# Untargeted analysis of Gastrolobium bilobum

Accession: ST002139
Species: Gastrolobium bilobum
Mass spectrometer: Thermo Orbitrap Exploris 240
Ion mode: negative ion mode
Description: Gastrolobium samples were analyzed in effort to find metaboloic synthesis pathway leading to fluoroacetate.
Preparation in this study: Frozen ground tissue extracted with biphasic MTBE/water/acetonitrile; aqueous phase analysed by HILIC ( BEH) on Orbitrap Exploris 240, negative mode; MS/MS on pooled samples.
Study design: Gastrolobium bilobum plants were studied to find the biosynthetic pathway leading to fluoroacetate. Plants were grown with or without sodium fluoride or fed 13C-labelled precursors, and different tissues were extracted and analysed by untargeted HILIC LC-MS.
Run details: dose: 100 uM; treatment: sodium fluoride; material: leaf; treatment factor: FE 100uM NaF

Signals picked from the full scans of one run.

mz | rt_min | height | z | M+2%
94.9250 | 1.65 | 4.9e5 | - | -
223.9000 | 1.65 | 3.2e5 | - | -
116.9285 | 1.65 | 2.9e5 | - | -
182.8713 | 1.65 | 4.3e5 | - | -
72.9431 | 1.65 | 2.8e5 | - | -
70.9461 | 1.66 | 3.7e5 | - | -
120.0316 | 1.66 | 2.5e5 | - | -
177.8370 | 1.66 | 2.7e5 | - | -
151.8742 | 1.66 | 4.7e5 | - | -
184.8770 | 1.66 | 3.3e5 | - | -
222.8504 | 1.66 | 3.1e5 | - | -
335.7965 | 1.67 | 5.0e5 | - | -
142.9729 | 1.67 | 3.7e5 | - | -
136.8918 | 1.67 | 3.6e5 | - | -
140.9759 | 1.67 | 3.4e5 | - | -
254.8264 | 1.67 | 2.7e5 | - | -
227.0551 | 1.67 | 6.1e5 | - | -
134.8652 | 1.67 | 5.7e5 | - | -
287.8111 | 1.67 | 3.7e5 | - | -
220.8456 | 1.67 | 3.0e5 | - | -
191.8167 | 1.67 | 2.3e5 | - | -
220.8537 | 1.67 | 6.0e5 | - | -
223.8396 | 1.67 | 4.8e5 | - | -
227.0613 | 1.67 | 4.4e5 | - | -
178.8338 | 1.67 | 3.6e5 | - | -
184.8684 | 1.67 | 3.6e5 | - | -
119.9076 | 1.67 | 2.5e5 | - | -
163.8974 | 1.68 | 4.1e5 | - | -
199.8206 | 1.68 | 4.1e5 | - | -
170.8481 | 1.68 | 4.1e5 | - | -
93.0079 | 1.68 | 6.9e5 | - | -
118.9308 | 1.68 | 6.0e5 | - | -
120.9279 | 1.68 | 1.9e5 | - | -
287.0441 | 1.69 | 3.4e5 | - | -
371.0053 | 1.69 | 1.1e5 | - | -
759.6688 | 1.70 | 7.4e4 | 1 | -
467.1671 | 1.70 | 7.1e4 | - | -
466.8030 | 1.70 | 2.8e5 | - | -
843.6296 | 1.70 | 8.4e4 | 1 | -
758.6704 | 1.70 | 6.2e4 | - | -
550.7646 | 1.70 | 2.0e5 | - | -
632.7278 | 1.70 | 1.8e5 | - | -
801.6491 | 1.70 | 7.9e4 | 1 | -
66.0097 | 1.70 | 7.1e4 | - | -
886.6101 | 1.70 | 5.2e4 | - | -
548.7665 | 1.70 | 3.7e5 | - | -
716.6888 | 1.70 | 8.6e4 | 1 | 55
800.6503 | 1.70 | 8.2e4 | - | -
465.8085 | 1.71 | 5.4e4 | - | -
634.7259 | 1.71 | 7.6e4 | - | -
479.1406 | 1.71 | 3.0e5 | 1 | -
227.0562 | 1.72 | 5.1e4 | - | -
370.8150 | 1.72 | 1.3e5 | - | -
223.7981 | 1.72 | 7.8e4 | - | -
538.7376 | 1.72 | 7.0e4 | - | -
456.7741 | 1.72 | 6.4e4 | - | -
80.9748 | 1.72 | 2.6e5 | - | -
372.8125 | 1.72 | 9.6e4 | - | -
454.7762 | 1.72 | 9.6e4 | - | -
221.8005 | 1.72 | 5.4e4 | - | -
155.8741 | 1.72 | 1.8e5 | - | -
286.8535 | 1.72 | 1.6e5 | - | -
288.0838 | 1.72 | 1.1e5 | - | -
157.8719 | 1.72 | 1.1e5 | - | -
242.0781 | 1.72 | 8.4e4 | - | -
288.8510 | 1.72 | 7.6e4 | - | -
532.7924 | 1.72 | 5.9e4 | - | -
462.1646 | 1.73 | 1.1e5 | 1 | -
448.8311 | 1.73 | 1.0e5 | - | -
364.8698 | 1.73 | 1.8e5 | - | -
358.8513 | 1.73 | 1.0e5 | - | -
354.8410 | 1.73 | 7.5e4 | - | -
366.8678 | 1.73 | 6.0e4 | - | -
442.8129 | 1.73 | 7.2e4 | - | -
272.0178 | 1.74 | 6.6e4 | - | -
203.0225 | 1.74 | 2.8e5 | - | -
162.8391 | 1.74 | 7.8e4 | - | -
249.0953 | 1.74 | 1.8e5 | - | -
156.0666 | 1.74 | 1.7e5 | - | -
270.8796 | 1.74 | 9.8e4 | - | -
327.1295 | 1.74 | 6.9e4 | - | -
300.0491 | 1.74 | 6.4e4 | - | -
553.1564 | 1.74 | 5.8e4 | - | -
144.9235 | 1.74 | 3.9e5 | - | -
80.9748 | 1.74 | 3.2e5 | - | -
547.1670 | 1.74 | 9.5e4 | - | -
239.0666 | 1.74 | 9.1e4 | - | -
322.0312 | 1.74 | 6.5e4 | - | -
147.0663 | 1.74 | 6.1e4 | - | -
367.1357 | 1.74 | 5.9e4 | - | -
243.0623 | 1.75 | 6.0e5 | 1 | -
89.0244 | 1.75 | 5.6e5 | - | -
279.0834 | 1.75 | 5.4e5 | 1 | -
143.0462 | 1.75 | 2.6e5 | - | -
296.0736 | 1.75 | 2.2e5 | - | -
165.0225 | 1.75 | 1.5e5 | - | -
347.0709 | 1.75 | 1.4e5 | - | -
385.1352 | 1.75 | 1.4e5 | - | -
319.1334 | 1.75 | 1.3e5 | - | -
276.0176 | 1.75 | 1.1e5 | - | -
365.1390 | 1.75 | 8.4e4 | - | -
317.0208 | 1.75 | 7.2e4 | - | -
190.0357 | 1.75 | 6.1e4 | - | -
174.0772 | 1.75 | 6.0e4 | - | -
338.0050 | 1.75 | 5.7e4 | - | -
187.0249 | 1.75 | 5.5e4 | - | -
197.0667 | 1.75 | 6.8e5 | 1 | -
421.1353 | 1.75 | 3.9e5 | 1 | -
411.1065 | 1.75 | 1.7e5 | - | -
195.0510 | 1.75 | 1.7e5 | - | -
218.0306 | 1.75 | 1.5e5 | - | -
185.0221 | 1.75 | 1.2e5 | - | -
237.0253 | 1.75 | 1.0e5 | - | -
229.9372 | 1.75 | 8.5e4 | - | -
201.0381 | 1.75 | 7.8e4 | - | -
375.1295 | 1.75 | 7.2e4 | - | -
151.0612 | 1.75 | 4.0e5 | - | -
100.9336 | 1.75 | 4.0e5 | - | -
187.0379 | 1.75 | 2.6e5 | - | -
189.0349 | 1.75 | 1.2e5 | - | -
206.0493 | 1.75 | 8.6e4 | - | -
327.1086 | 1.75 | 7.6e4 | - | -
142.0510 | 1.75 | 6.9e4 | - | -
302.0996 | 1.75 | 5.7e4 | - | -
265.0541 | 1.75 | 7.0e4 | - | -
145.9236 | 1.75 | 5.5e4 | - | -
160.8420 | 1.76 | 9.4e4 | - | -
170.8709 | 1.76 | 9.4e4 | - | -
371.0985 | 1.76 | 7.7e4 | - | -
172.8679 | 1.76 | 7.1e4 | - | -
422.8285 | 1.76 | 5.2e4 | - | -
180.8996 | 1.76 | 1.5e5 | - | -
274.8900 | 1.76 | 7.5e4 | - | -
431.2289 | 1.76 | 5.9e4 | - | -
338.8669 | 1.76 | 5.6e4 | - | -
93.0080 | 1.76 | 4.2e5 | - | -
300.0855 | 1.76 | 8.6e4 | - | -
235.9261 | 1.77 | 2.4e5 | - | -
196.9470 | 1.77 | 1.4e5 | - | -
432.8573 | 1.77 | 9.0e4 | - | -
104.9539 | 1.77 | 6.1e4 | - | -
310.1145 | 1.77 | 2.8e5 | 1 | -
426.8386 | 1.77 | 1.0e5 | - | -
254.9057 | 1.77 | 6.4e4 | - | -
341.0879 | 1.77 | 9.5e4 | - | -
224.8035 | 1.77 | 9.1e4 | - | -
280.9084 | 1.77 | 2.7e5 | - | -
235.0725 | 1.77 | 6.5e4 | - | -
175.0249 | 1.78 | 5.9e4 | - | -
348.8959 | 1.78 | 1.9e5 | - | -
102.9568 | 1.78 | 1.6e5 | - | -
350.0719 | 1.78 | 1.1e5 | - | -
434.0333 | 1.78 | 7.1e4 | - | -
146.0347 | 1.78 | 5.9e4 | - | -
89.0244 | 1.79 | 6.4e5 | 1 | -
282.0844 | 1.79 | 5.3e5 | 1 | -
161.0456 | 1.79 | 2.7e5 | - | -
366.0458 | 1.79 | 9.1e4 | - | -
172.0616 | 1.79 | 7.4e4 | - | -
165.0405 | 1.79 | 5.1e4 | - | -
142.9817 | 1.79 | 2.5e5 | - | -
237.0253 | 1.79 | 1.1e5 | - | -
317.0210 | 1.79 | 8.2e4 | - | -
182.9778 | 1.79 | 5.4e4 | - | -
356.0989 | 1.79 | 5.8e5 | 1 | -
93.0079 | 1.79 | 4.7e5 | - | -
276.0175 | 1.79 | 1.6e5 | - | -
187.0976 | 1.79 | 1.3e5 | - | -
325.1073 | 1.79 | 1.3e5 | - | -
424.0863 | 1.79 | 1.0e5 | - | -
305.0128 | 1.79 | 9.0e4 | - | -
117.0193 | 1.79 | 7.2e4 | - | -
233.9364 | 1.79 | 6.9e4 | - | -
227.0538 | 1.79 | 6.8e4 | - | -
196.9942 | 1.79 | 5.7e4 | - | -
146.9660 | 1.79 | 1.4e5 | - | -
238.9317 | 1.79 | 6.6e4 | - | -
151.0612 | 1.80 | 4.0e5 | - | -
410.8648 | 1.80 | 1.7e5 | - | -
160.0615 | 1.80 | 1.7e5 | - | -
389.1125 | 1.80 | 1.4e5 | - | -
189.0350 | 1.80 | 1.4e5 | - | -
93.0206 | 1.80 | 1.4e5 | - | -
391.1247 | 1.80 | 1.2e5 | - | -
416.8833 | 1.80 | 9.1e4 | - | -
242.9998 | 1.80 | 7.8e4 | - | -
265.0541 | 1.80 | 7.5e4 | - | -
230.9982 | 1.80 | 5.2e4 | - | -
212.9648 | 1.80 | 5.2e4 | - | -
187.0379 | 1.80 | 4.4e5 | - | -
264.9344 | 1.80 | 3.1e5 | - | -
342.8773 | 1.80 | 1.6e5 | - | -
484.8705 | 1.80 | 5.2e4 | - | -
379.0840 | 1.80 | 5.1e4 | - | -
197.0667 | 1.80 | 4.6e5 | 1 | -
232.1190 | 1.80 | 6.6e4 | - | -
182.8967 | 1.80 | 5.3e4 | - | -
119.0349 | 1.80 | 6.0e5 | - | -
248.8871 | 1.80 | 5.7e4 | - | -
563.1622 | 1.80 | 5.7e4 | - | -
443.1195 | 1.81 | 3.3e5 | 1 | -
310.1144 | 1.81 | 1.6e5 | - | -
194.9058 | 1.81 | 1.6e5 | - | -
190.8425 | 1.81 | 5.7e4 | - | -
116.9285 | 1.81 | 2.5e5 | - | -
57.9757 | 1.81 | 9.1e4 | - | -
533.1513 | 1.81 | 3.9e5 | 1 | -
384.0725 | 1.81 | 1.9e5 | - | -
601.1385 | 1.81 | 8.1e4 | - | -
523.1226 | 1.81 | 2.3e5 | 1 | 32
208.9346 | 1.81 | 1.8e5 | - | -
366.0961 | 1.81 | 1.5e5 | - | -
202.0737 | 1.81 | 9.5e4 | - | -
226.9964 | 1.82 | 3.3e5 | - | -
330.1196 | 1.82 | 3.0e5 | 1 | -
354.1407 | 1.82 | 2.4e5 | 1 | -
503.0781 | 1.82 | 9.6e4 | - | -
210.9692 | 1.82 | 9.2e4 | - | -
513.0333 | 1.82 | 8.9e4 | - | -
550.1417 | 1.82 | 7.7e4 | - | -
376.1252 | 1.82 | 7.4e4 | - | -
254.0153 | 1.82 | 7.3e4 | - | -
307.1399 | 1.82 | 5.8e4 | - | -
435.0909 | 1.82 | 3.9e5 | 1 | -
187.9418 | 1.82 | 3.2e5 | - | -
208.9858 | 1.82 | 1.4e5 | - | -
393.1153 | 1.82 | 9.3e4 | - | -
176.9493 | 1.82 | 7.8e4 | - | -
571.0660 | 1.82 | 6.7e4 | - | -
235.9537 | 1.82 | 6.0e4 | - | -
519.0522 | 1.82 | 5.6e4 | - | -
223.9087 | 1.82 | 5.5e4 | - | -
451.0653 | 1.82 | 5.3e4 | - | -
172.9579 | 1.82 | 4.5e5 | - | -
113.9889 | 1.82 | 1.7e5 | - | -
210.9314 | 1.82 | 9.4e4 | - | -
163.0612 | 1.82 | 8.9e4 | - | -
217.0484 | 1.82 | 7.2e4 | - | -
233.9362 | 1.82 | 5.7e4 | - | -
229.9372 | 1.82 | 1.8e5 | - | -
227.0774 | 1.82 | 8.2e4 | - | -
181.0717 | 1.83 | 1.1e5 | - | -
227.0587 | 1.83 | 9.1e4 | - | -
220.9597 | 1.83 | 7.9e4 | - | -
142.9986 | 1.83 | 6.2e4 | - | -
88.0040 | 1.83 | 5.3e4 | - | -
182.0459 | 1.83 | 3.9e5 | - | -
129.0193 | 1.83 | 2.5e5 | - | -
233.9300 | 1.83 | 9.9e4 | - | -
138.0561 | 1.83 | 6.2e4 | - | -
326.1107 | 1.83 | 6.1e4 | - | -
71.0138 | 1.83 | 6.0e4 | - | -
337.0511 | 1.83 | 5.7e4 | - | -
481.0964 | 1.83 | 4.1e5 | 1 | -
232.9318 | 1.83 | 3.7e5 | - | -
160.0074 | 1.83 | 1.2e5 | - | -
497.0703 | 1.83 | 1.1e5 | - | -
174.0170 | 1.83 | 8.7e4 | - | -
204.0336 | 1.83 | 8.6e4 | - | -
549.0837 | 1.83 | 7.0e4 | - | -
285.9086 | 1.83 | 5.3e4 | - | -
188.0565 | 1.83 | 2.2e5 | - | -
99.0088 | 1.83 | 1.2e5 | - | -
210.9833 | 1.83 | 7.7e4 | - | -
163.0248 | 1.83 | 6.6e4 | - | -
177.0768 | 1.83 | 6.0e4 | - | -
318.0211 | 1.83 | 5.8e4 | - | -
174.0772 | 1.84 | 2.7e5 | - | -
335.0540 | 1.84 | 1.6e5 | - | -
367.0644 | 1.84 | 1.0e5 | - | -
299.0776 | 1.84 | 2.8e5 | - | -
155.0099 | 1.84 | 1.5e5 | - | -
258.0751 | 1.84 | 7.9e4 | - | -
223.0644 | 1.84 | 5.2e4 | - | -
330.1043 | 1.84 | 6.3e5 | 1 | -
289.0597 | 1.84 | 4.0e5 | 1 | 31
423.0911 | 1.84 | 1.3e5 | - | -
367.0764 | 1.84 | 1.3e5 | - | -
222.0983 | 1.84 | 1.1e5 | - | -
268.1039 | 1.84 | 1.0e5 | - | -
401.1093 | 1.84 | 9.4e4 | - | -
401.1665 | 1.84 | 8.1e4 | - | -
145.0507 | 1.84 | 7.5e4 | - | -
362.0729 | 1.84 | 6.8e4 | - | -
267.1087 | 1.84 | 1.4e5 | - | -
219.0775 | 1.84 | 1.1e5 | - | -
431.0982 | 1.84 | 1.0e5 | - | -
357.1406 | 1.84 | 7.1e4 | - | -
166.9937 | 1.84 | 5.1e4 | - | -
177.0405 | 1.84 | 5.1e4 | - | -
144.9774 | 1.85 | 3.3e5 | - | -
491.0791 | 1.85 | 7.2e4 | - | -
173.9575 | 1.85 | 6.3e4 | - | -
269.0879 | 1.85 | 5.4e5 | 1 | -
325.0930 | 1.85 | 4.6e5 | 1 | -
146.9386 | 1.85 | 2.5e5 | - | -
295.1035 | 1.85 | 2.1e5 | - | -
333.0773 | 1.85 | 1.1e5 | - | -
371.0984 | 1.85 | 8.6e4 | - | -
154.9475 | 1.85 | 7.5e4 | - | -
261.0561 | 1.85 | 5.6e4 | - | -
341.1090 | 1.85 | 5.4e5 | 1 | -
331.0801 | 1.85 | 2.6e5 | - | -
409.0962 | 1.85 | 1.9e5 | - | -
358.0991 | 1.85 | 1.8e5 | - | -
138.8602 | 1.85 | 1.6e5 | - | -
259.0591 | 1.85 | 1.6e5 | - | -
146.9660 | 1.85 | 1.4e5 | - | -
174.9540 | 1.85 | 1.1e5 | - | -
393.0803 | 1.85 | 9.9e4 | - | -
397.0754 | 1.85 | 7.5e4 | - | -
337.0752 | 1.85 | 7.0e4 | - | -
232.9247 | 1.85 | 6.5e4 | - | -
329.0879 | 1.85 | 1.8e5 | 1 | -
375.0931 | 1.85 | 1.5e5 | - | -
232.7639 | 1.85 | 5.4e4 | - | -
98.9719 | 1.86 | 2.6e5 | - | -
207.0661 | 1.86 | 6.0e4 | - | -
463.1090 | 1.86 | 5.9e4 | - | -
126.9050 | 1.86 | 8.5e4 | - | -
467.0211 | 1.86 | 7.1e4 | - | -
285.9085 | 1.86 | 5.6e4 | - | -
451.0472 | 1.86 | 2.3e5 | 1 | -
495.1355 | 1.86 | 2.0e5 | 1 | -
400.0500 | 1.86 | 1.6e5 | - | -
519.0342 | 1.86 | 1.2e5 | - | -
236.0890 | 1.86 | 6.4e4 | - | -
399.0337 | 1.86 | 6.2e4 | - | -
112.0152 | 1.86 | 5.6e4 | - | -
472.8337 | 1.86 | 5.2e4 | - | -
327.1297 | 1.87 | 1.9e5 | 1 | -
371.1196 | 1.87 | 6.9e4 | - | -
210.8841 | 1.87 | 6.1e4 | - | -
396.0327 | 1.87 | 1.4e5 | - | -
224.8035 | 1.87 | 8.8e4 | - | -
286.9509 | 1.87 | 7.3e4 | - | -
328.0454 | 1.87 | 7.0e5 | 1 | -
238.9317 | 1.87 | 9.4e4 | - | -
478.8519 | 1.87 | 7.8e4 | - | -
464.0198 | 1.87 | 6.8e4 | - | -
208.0615 | 1.87 | 6.0e4 | - | -
218.9634 | 1.88 | 4.6e5 | - | -
332.9220 | 1.88 | 2.3e5 | - | -
296.9816 | 1.88 | 9.7e4 | - | -
163.9858 | 1.88 | 8.2e4 | - | -
100.9048 | 1.88 | 5.8e4 | - | -
343.0458 | 1.88 | 2.1e5 | - | -
197.9631 | 1.88 | 1.0e5 | - | -
182.9781 | 1.88 | 5.2e4 | - | -
385.1140 | 1.88 | 1.1e5 | - | -
384.8621 | 1.88 | 7.1e4 | - | -
306.9192 | 1.88 | 9.6e4 | - | -
123.9021 | 1.89 | 1.2e5 | - | -
254.9603 | 1.89 | 1.1e5 | - | -
226.8013 | 1.89 | 7.0e4 | - | -
188.9331 | 1.89 | 5.9e4 | - | -
109.0407 | 1.89 | 5.1e4 | - | -
80.9748 | 1.89 | 3.1e5 | - | -
157.0619 | 1.89 | 2.9e5 | - | -
256.9581 | 1.89 | 8.4e4 | - | -
253.0565 | 1.89 | 6.1e4 | - | -
316.8747 | 1.89 | 6.1e4 | - | -
328.9039 | 1.89 | 5.2e4 | - | -
118.9926 | 1.89 | 4.0e5 | - | -
258.9159 | 1.89 | 3.2e5 | - | -
394.8908 | 1.89 | 4.0e5 | 1 | 11
326.9034 | 1.89 | 4.0e5 | - | -
129.9758 | 1.89 | 2.5e5 | - | -
462.8783 | 1.89 | 1.5e5 | - | -
144.9918 | 1.89 | 8.7e4 | - | -
242.0518 | 1.89 | 6.7e5 | - | -
68.9957 | 1.89 | 2.8e5 | - | -
142.8966 | 1.89 | 8.1e4 | - | -
294.9821 | 1.89 | 6.4e4 | - | -
71.0138 | 1.90 | 4.9e5 | - | -
80.9748 | 1.90 | 3.9e5 | - | -
203.0562 | 1.90 | 2.0e5 | - | -
191.0197 | 1.90 | 1.9e5 | - | -
435.0521 | 1.90 | 1.8e5 | - | -
98.9068 | 1.90 | 1.7e5 | - | -
129.0193 | 1.90 | 1.2e5 | - | -
168.9894 | 1.90 | 1.1e5 | - | -
174.9561 | 1.90 | 9.2e4 | - | -
307.0648 | 1.90 | 8.2e4 | - | -
297.0828 | 1.90 | 7.7e4 | - | -
85.0295 | 1.90 | 5.2e4 | - | -
119.0350 | 1.90 | 6.5e5 | 1 | -
101.0244 | 1.90 | 4.2e5 | - | -
133.0506 | 1.90 | 3.8e5 | - | -
367.0647 | 1.90 | 3.1e5 | - | -
131.0350 | 1.90 | 2.1e5 | - | -
87.0087 | 1.90 | 2.0e5 | - | -
82.9719 | 1.90 | 1.6e5 | - | -
191.0561 | 1.90 | 1.3e5 | - | -
491.1408 | 1.90 | 1.3e5 | - | -
237.0252 | 1.90 | 9.6e4 | - | -
100.9052 | 1.90 | 9.6e4 | - | -
277.0388 | 1.90 | 9.3e4 | - | -
165.0405 | 1.90 | 7.3e4 | - | -
184.8897 | 1.90 | 5.3e4 | - | -
